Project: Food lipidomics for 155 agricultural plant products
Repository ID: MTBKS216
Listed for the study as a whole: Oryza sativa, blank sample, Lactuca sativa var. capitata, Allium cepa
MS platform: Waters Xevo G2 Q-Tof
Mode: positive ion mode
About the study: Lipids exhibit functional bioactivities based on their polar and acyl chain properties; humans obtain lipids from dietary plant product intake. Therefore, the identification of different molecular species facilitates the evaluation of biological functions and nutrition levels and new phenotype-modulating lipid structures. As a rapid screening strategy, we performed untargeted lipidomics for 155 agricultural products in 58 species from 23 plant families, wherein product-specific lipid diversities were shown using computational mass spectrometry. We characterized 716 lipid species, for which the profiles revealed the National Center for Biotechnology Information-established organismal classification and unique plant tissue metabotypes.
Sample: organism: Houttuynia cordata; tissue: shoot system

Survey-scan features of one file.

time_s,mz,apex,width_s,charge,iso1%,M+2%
260,390.301,6.7e2,13,-,-,-
262,843.639,2.4e3,11,-,-,-
262,814.588,1.6e3,20,-,-,-
262,225.185,1.4e3,15,-,-,-
262,391.288,1.0e3,15,-,-,-
262,672.566,6.8e2,21,-,-,-
264,813.590,1.4e3,9,-,-,-
264,738.615,1.4e3,20,-,-,-
264,710.584,1.0e3,24,-,-,-
264,690.490,8.9e2,17,-,-,-
266,568.428,7.2e2,15,-,-,-
266,439.413,5.9e2,17,-,-,-
272,714.491,1.6e3,13,-,-,-
275,616.507,1.9e3,15,-,-,-
275,377.343,1.7e3,11,-,-,-
275,695.589,1.6e3,11,-,-,-
275,690.502,1.4e3,31,1,42,-
275,747.589,1.1e3,21,-,-,-
275,712.495,6.7e2,11,-,-,-
277,585.479,1.9e3,15,-,-,-
277,990.692,1.6e3,11,-,-,-
277,391.281,9.6e2,15,-,-,-
277,603.534,8.5e2,35,-,-,-
279,429.365,1.9e3,15,-,-,-
279,639.557,1.8e3,11,-,-,-
279,379.323,1.6e3,30,-,-,-
279,787.506,9.4e2,15,-,-,-
279,666.578,6.2e2,9,-,-,-
279,713.486,6.0e2,19,-,-,-
281,646.541,2.4e3,15,-,-,-
281,776.611,2.3e3,15,-,-,-
281,815.647,1.2e3,13,-,-,-
283,749.614,1.8e3,8,-,-,-
283,517.448,1.6e3,17,-,-,-
283,784.662,1.3e3,8,-,-,-
285,738.624,1.2e3,21,1,55,-
285,170.130,1.1e3,25,-,-,-
285,711.623,8.9e2,13,-,-,-
285,689.500,6.5e2,13,-,-,-
287,529.455,1.9e3,11,-,-,-
287,651.572,1.9e3,15,-,-,-
287,678.570,1.2e3,21,-,-,-
287,679.552,3.5e2,9,-,-,-
289,710.608,1.6e3,15,-,-,-
289,617.535,1.5e3,17,-,-,-
289,489.433,1.4e3,11,-,-,-
289,612.557,1.2e3,14,-,-,-
289,724.603,7.5e2,17,-,-,-
289,111.094,4.4e2,11,-,-,-
292,600.505,1.4e3,10,-,-,-
292,665.595,8.2e2,23,-,-,-
292,701.586,7.8e2,15,-,-,-
292,129.104,4.1e2,30,-,-,-
294,763.596,1.6e3,20,-,-,-
294,190.956,1.4e3,28,-,-,-
294,595.472,1.3e3,12,-,-,-
294,676.585,8.9e2,11,-,-,-
294,430.383,7.5e2,15,-,-,-
296,889.579,1.3e3,7,-,-,-
296,778.544,1.1e3,26,-,-,-
296,149.929,1.0e3,15,-,-,-
296,568.422,9.4e2,8,-,-,-
296,188.958,7.4e2,81,-,-,-
296,495.473,6.0e2,20,-,-,-
296,722.619,5.6e2,20,-,-,-
296,712.497,4.4e2,18,-,-,-
298,856.608,1.9e3,17,1,73,-
298,690.513,1.3e3,9,-,-,-
298,660.578,1.3e3,15,-,-,-
298,896.682,1.3e3,9,-,-,-
298,149.932,8.1e2,26,-,-,-
298,531.468,7.2e2,18,-,-,-
300,614.556,2.0e3,5,-,-,-
300,577.489,2.0e3,9,-,-,-
300,729.622,1.6e3,13,-,-,-
300,856.702,8.3e2,15,-,-,-
301,623.551,2.2e3,13,-,-,-
301,826.631,1.8e3,13,-,-,-
301,613.517,1.7e3,11,-,-,-
301,730.597,1.4e3,15,-,-,-
301,738.654,9.6e2,27,-,-,-
301,419.393,7.5e2,17,-,-,-
301,147.928,7.5e2,17,-,-,-
301,725.622,4.0e2,15,-,-,-
303,576.513,1.8e3,15,-,-,-
303,551.424,1.7e3,12,-,-,-
303,636.597,1.1e3,9,-,-,-
303,757.539,7.2e2,18,-,-,-
303,338.315,5.9e2,20,-,-,-
303,714.602,4.9e2,20,-,-,-
305,626.574,1.8e3,11,1,55,-
305,762.578,1.4e3,10,-,-,-
305,716.524,8.9e2,21,-,-,-
305,653.583,8.1e2,11,-,-,-
305,720.617,7.7e2,12,-,-,-
305,666.579,7.1e2,32,-,-,-
305,111.090,4.1e2,11,-,-,-
307,674.568,2.1e3,12,-,-,-
307,678.589,1.2e3,13,-,-,-
307,792.666,1.1e3,12,-,-,-
307,379.324,8.2e2,9,-,-,-
307,800.636,7.7e2,18,-,-,-
307,403.362,5.7e2,26,-,-,-
307,825.673,4.6e2,11,-,-,-
307,765.611,4.3e2,11,-,-,-
309,688.486,1.3e3,43,1,33,-
309,654.587,1.0e3,20,-,-,-
309,715.507,6.7e2,13,-,-,-
309,851.703,6.1e2,9,-,-,-
309,802.598,5.9e2,18,-,-,-
309,718.549,5.7e2,16,-,-,-
309,712.486,5.6e2,37,-,-,-
309,655.579,4.4e2,12,-,-,-
311,866.534,1.7e3,5,-,-,-
311,759.573,1.4e3,7,-,-,-
311,147.932,8.9e2,26,-,-,-
313,803.635,8.9e2,11,-,-,-
313,149.934,6.6e2,12,-,-,-
313,628.581,4.5e2,18,-,-,-
316,891.523,1.7e3,10,-,-,-
316,974.732,1.4e3,12,-,-,-
319,1215.829,1.8e3,12,-,-,-
319,643.486,1.1e3,9,-,-,-
319,873.577,1.0e3,12,-,-,-
319,776.642,1.0e3,16,-,-,-
319,846.613,8.5e2,14,-,-,-
319,449.435,6.9e2,12,-,-,-
321,688.496,8.0e2,13,-,-,-
321,747.599,7.6e2,13,-,-,-
321,718.535,5.3e2,14,-,-,-
323,543.483,1.5e3,22,-,-,-
323,712.613,1.1e3,10,-,-,-
325,560.476,1.9e3,13,-,-,-
325,756.561,1.5e3,8,-,-,-
325,585.491,1.1e3,15,-,-,-
325,503.479,8.5e2,10,-,-,-
327,557.458,2.4e3,10,-,-,-
327,664.623,1.6e3,11,-,-,-
327,841.656,1.3e3,15,-,-,-
327,561.496,1.2e3,17,-,-,-
327,690.499,1.1e3,37,1,43,-
327,976.713,9.5e2,10,-,-,-
327,351.328,5.9e2,17,-,-,-
327,783.566,5.1e2,19,-,-,-
327,832.697,3.7e2,13,-,-,-
329,767.640,1.4e3,15,-,-,-
329,551.423,1.4e3,19,-,-,-
329,569.501,1.3e3,13,-,-,-
329,1002.742,1.2e3,15,1,98,-
329,780.564,9.4e2,17,-,-,-
329,738.633,9.0e2,38,-,-,-
329,671.593,6.5e2,8,-,-,-
329,199.170,6.3e2,41,-,-,-
329,111.092,5.1e2,19,-,-,-
331,701.602,1.9e3,9,-,-,-
331,818.689,1.9e3,17,1,54,-
331,696.643,1.8e3,15,-,-,-
331,698.625,1.7e3,21,-,-,-
331,805.631,1.7e3,9,-,-,-
331,744.643,1.4e3,19,-,-,-
331,654.598,1.1e3,17,-,-,-
334,892.534,2.1e3,13,-,-,-
334,761.664,1.9e3,9,-,-,-
334,779.625,9.6e2,11,-,-,-
334,685.609,8.4e2,11,-,-,-
334,790.653,7.8e2,24,-,-,-
334,820.722,6.3e2,11,-,-,-
334,874.633,4.6e2,13,-,-,-
336,673.589,2.4e3,11,-,-,-
336,375.325,2.2e3,23,-,-,-
336,904.746,2.1e3,15,-,-,-
336,714.510,1.5e3,15,-,-,-
336,872.595,1.4e3,19,-,-,-
336,573.480,1.4e3,19,-,-,-
336,599.520,1.2e3,21,-,-,-
336,675.600,1.1e3,22,-,-,-
336,839.710,9.1e2,19,-,-,-
336,765.629,8.6e2,24,-,-,-
336,722.616,6.9e2,28,-,-,-
336,1020.769,5.1e2,9,-,-,-
338,766.661,1.6e3,28,-,-,-
338,799.686,1.3e3,15,-,-,-
340,861.728,1.9e3,19,-,-,-
340,789.665,1.6e3,21,-,-,-
340,542.472,1.5e3,22,-,-,-
340,890.756,1.5e3,32,-,-,-
340,574.494,1.1e3,15,-,-,-
340,780.555,1.0e3,25,-,-,-
340,907.719,1.0e3,10,-,-,-
340,147.929,8.6e2,10,-,-,-
340,427.378,5.5e2,38,-,-,-
342,554.443,2.4e3,22,-,-,-
342,742.663,1.8e3,10,-,-,-
342,978.754,1.6e3,9,-,-,-
342,805.684,1.4e3,17,-,-,-
342,756.552,1.4e3,32,-,-,-
342,670.625,1.0e3,21,-,-,-
342,715.504,5.4e2,22,-,-,-
344,664.586,2.3e3,13,-,-,-
344,733.651,1.9e3,21,1,42,-
344,876.755,1.8e3,27,-,-,-
344,737.605,1.7e3,15,-,-,-
344,710.651,1.6e3,9,-,-,-
344,848.729,1.0e3,30,-,-,-
344,996.789,8.2e2,13,-,-,-
347,785.577,1.8e3,9,-,-,-
347,647.563,1.8e3,11,-,-,-
347,1046.767,1.5e3,11,-,-,-
347,1004.771,1.3e3,15,1,37,-
347,513.465,7.3e2,13,-,-,-
347,821.726,6.4e2,17,-,-,-
347,129.102,3.9e2,24,-,-,-
349,805.676,1.6e3,19,-,-,-
349,758.555,8.9e2,10,-,-,-
349,611.542,8.8e2,9,-,-,-
349,614.566,8.1e2,12,-,-,-
349,613.511,6.3e2,19,-,-,-
349,809.644,5.7e2,17,-,-,-
351,832.712,1.6e3,21,-,-,-
351,390.349,1.3e3,10,-,-,-
351,483.455,1.3e3,13,-,-,-
351,760.597,1.3e3,10,-,-,-
351,581.488,1.2e3,17,-,-,-
351,750.649,5.3e2,8,-,-,-
355,732.652,2.4e3,19,-,-,-
355,816.705,2.3e3,17,-,-,-
355,688.618,1.2e3,8,-,-,-
355,615.539,8.6e2,8,-,-,-
355,188.960,8.3e2,23,-,-,-
355,169.135,6.5e2,42,-,-,-
355,589.522,6.4e2,13,-,-,-
355,878.734,5.6e2,13,-,-,-
355,747.684,5.0e2,23,-,-,-
357,421.402,2.2e3,10,-,-,-
357,696.648,1.6e3,8,-,-,-
357,784.572,1.4e3,17,-,-,-
357,585.531,1.3e3,17,-,-,-
357,542.505,1.2e3,8,-,-,-
357,391.285,1.1e3,38,-,-,-
357,688.489,8.9e2,21,-,-,-
357,149.024,7.2e2,54,-,-,-
357,759.566,6.1e2,23,-,-,-
357,171.150,5.0e2,30,-,-,-
359,790.699,1.5e3,26,-,-,-
359,788.611,1.3e3,26,-,-,-
359,824.699,1.0e3,12,-,-,-
359,170.130,8.4e2,15,-,-,-
359,727.620,7.3e2,15,-,-,-
359,544.488,6.9e2,17,-,-,-
361,714.645,1.8e3,17,-,-,-
361,643.564,1.5e3,9,-,-,-
361,746.669,1.3e3,16,-,-,-
361,784.581,1.0e3,15,-,-,-
361,714.501,9.0e2,21,-,-,-
363,1058.805,1.6e3,7,-,-,-
363,559.507,9.9e2,19,-,-,-
363,781.548,7.4e2,23,-,-,-
363,596.505,5.4e2,21,-,-,-
367,871.259,1.6e3,8,-,-,-
367,873.146,1.4e3,11,-,-,-
368,593.277,1.9e3,13,1,41,-
368,568.431,1.7e3,13,-,-,-
368,893.557,1.2e3,22,-,-,-
370,1030.796,1.7e3,9,-,-,-
370,1085.827,1.5e3,10,-,-,-
370,761.686,1.4e3,18,-,-,-
370,569.482,9.1e2,21,-,-,-
370,700.623,6.5e2,8,-,-,-
370,716.534,6.1e2,17,-,-,-
370,515.483,4.3e2,22,-,-,-
370,930.620,3.7e2,15,-,-,-
372,417.374,2.4e3,11,-,-,-
372,1262.970,2.1e3,8,-,-,-
372,848.748,1.4e3,17,-,-,-
372,688.630,1.0e3,13,-,-,-
372,1032.811,9.9e2,16,-,-,-
372,885.546,6.7e2,11,-,-,-
372,823.678,6.5e2,17,-,-,-
372,757.533,5.6e2,11,-,-,-
374,801.679,1.9e3,42,-,-,-
374,1084.797,1.1e3,14,-,-,-
374,874.745,1.0e3,35,-,-,-
374,188.958,9.7e2,44,-,-,-
374,363.326,7.5e2,13,-,-,-
374,688.494,7.1e2,39,-,-,-
374,718.528,4.8e2,12,-,-,-
376,803.690,1.3e3,17,-,-,-
376,712.498,7.1e2,17,-,-,-
378,802.694,1.5e3,36,-,-,-
378,170.128,1.0e3,17,-,-,-
378,803.730,9.4e2,17,-,-,-
378,587.506,5.5e2,23,-,-,-
381,884.745,1.7e3,19,-,-,-
381,535.427,5.5e2,17,-,-,-
381,900.776,4.5e2,15,-,-,-
383,884.726,1.6e3,15,-,-,-
383,904.768,1.2e3,28,-,-,-
383,784.584,9.7e2,13,-,-,-
383,403.358,6.6e2,21,-,-,-
383,782.552,5.2e2,15,-,-,-
383,1527.316,4.8e2,13,1,137,-
385,1056.815,1.3e3,11,-,-,-
385,169.132,8.9e2,21,-,-,-
385,595.516,8.1e2,10,-,-,-
385,596.513,5.8e2,15,-,-,-
385,805.698,4.6e2,13,-,-,-
387,1227.974,2.4e3,6,-,-,-
387,761.597,2.3e3,17,-,-,-
389,847.721,2.0e3,13,-,-,-
389,875.736,1.2e3,21,-,-,-
389,780.548,9.5e2,17,-,-,-
391,541.468,1.6e3,20,-,-,-
391,774.673,1.0e3,29,1,68,-
391,391.282,1.0e3,13,-,-,-
391,972.823,7.2e2,13,-,-,-
391,918.790,6.0e2,15,-,-,-
391,818.705,5.5e2,13,-,-,-
391,877.740,4.3e2,15,-,-,-
393,735.626,1.8e3,8,-,-,-
393,683.609,1.7e3,13,-,-,-
393,747.613,1.6e3,15,-,-,-
393,170.130,1.0e3,35,-,-,-
393,832.722,9.3e2,8,-,-,-
393,723.642,5.3e2,16,-,-,-
395,727.648,2.3e3,15,-,-,-
395,939.789,2.3e3,6,-,-,-
395,803.707,1.9e3,17,-,-,-
395,721.607,1.6e3,8,-,-,-
395,871.751,1.3e3,15,-,-,-
395,793.674,9.5e2,13,-,-,-
395,714.509,6.0e2,29,-,-,-
395,111.092,5.1e2,55,-,-,-
395,781.550,4.7e2,19,-,-,-
395,561.490,3.3e2,14,-,-,-
397,890.766,1.9e3,10,-,-,-
397,829.736,1.9e3,13,1,71,-
397,788.699,1.8e3,18,-,-,-
397,859.757,1.5e3,9,-,-,-
397,655.598,1.4e3,13,-,-,-
397,569.527,1.4e3,19,-,-,-
397,595.509,1.3e3,16,-,-,-
397,149.932,9.8e2,81,-,-,-
397,690.512,7.8e2,23,-,-,-
397,864.714,7.4e2,20,-,-,-
397,983.832,7.4e2,8,-,-,-
397,149.022,7.1e2,11,-,-,-
397,721.628,7.0e2,15,-,-,-
397,703.633,4.5e2,12,-,-,-
399,798.698,2.2e3,25,-,-,-
399,1524.301,2.1e3,15,-,-,-
399,417.372,1.5e3,16,-,-,-
399,1058.826,1.0e3,14,-,-,-
399,1112.826,9.3e2,14,-,-,-
399,701.634,9.0e2,24,-,-,-
399,760.596,7.2e2,20,-,-,-
399,853.708,5.5e2,14,-,-,-
399,928.803,4.7e2,18,-,-,-
402,569.487,2.3e3,12,-,-,-
402,710.605,2.1e3,10,-,-,-
402,889.759,1.9e3,13,-,-,-
402,741.642,1.9e3,14,-,-,-
402,365.341,1.8e3,8,-,-,-
402,891.752,8.1e2,23,-,-,-
402,1439.976,7.3e2,8,-,-,-
402,966.815,4.1e2,14,-,-,-
404,840.706,1.2e3,18,-,-,-
404,876.753,8.4e2,20,-,-,-
404,597.512,6.0e2,14,-,-,-
405,914.785,1.8e3,16,-,-,-
405,795.712,1.5e3,12,-,-,-
405,789.702,1.2e3,20,-,-,-
405,599.532,5.7e2,17,-,-,-
405,885.551,4.9e2,30,-,-,-
407,831.722,1.6e3,24,-,-,-
407,889.778,1.5e3,16,1,76,-
407,751.645,8.1e2,11,-,-,-
407,870.733,4.9e2,11,-,-,-
407,783.569,3.9e2,20,-,-,-
409,952.788,1.7e3,12,-,-,-
409,837.728,1.1e3,6,-,-,-
409,817.733,9.6e2,24,-,-,-
409,1010.855,9.5e2,12,-,-,-
409,1114.860,9.1e2,11,-,-,-
409,874.771,8.7e2,16,-,-,-
409,953.773,7.3e2,11,-,-,-
409,756.563,5.3e2,21,-,-,-
411,1039.717,1.6e3,9,-,-,-
411,941.809,1.1e3,11,-,-,-
411,974.821,1.1e3,8,-,-,-
411,858.762,1.0e3,16,-,-,-
411,1040.734,1.0e3,8,-,-,-
411,149.025,6.9e2,18,-,-,-
411,766.661,6.0e2,18,-,-,-
411,758.571,5.8e2,9,-,-,-
413,790.638,2.2e3,10,-,-,-
413,1554.349,1.8e3,9,-,-,-
413,901.778,1.5e3,13,-,-,-
413,858.709,1.2e3,12,-,-,-
413,337.316,6.2e2,10,-,-,-
415,721.615,2.3e3,9,-,-,-
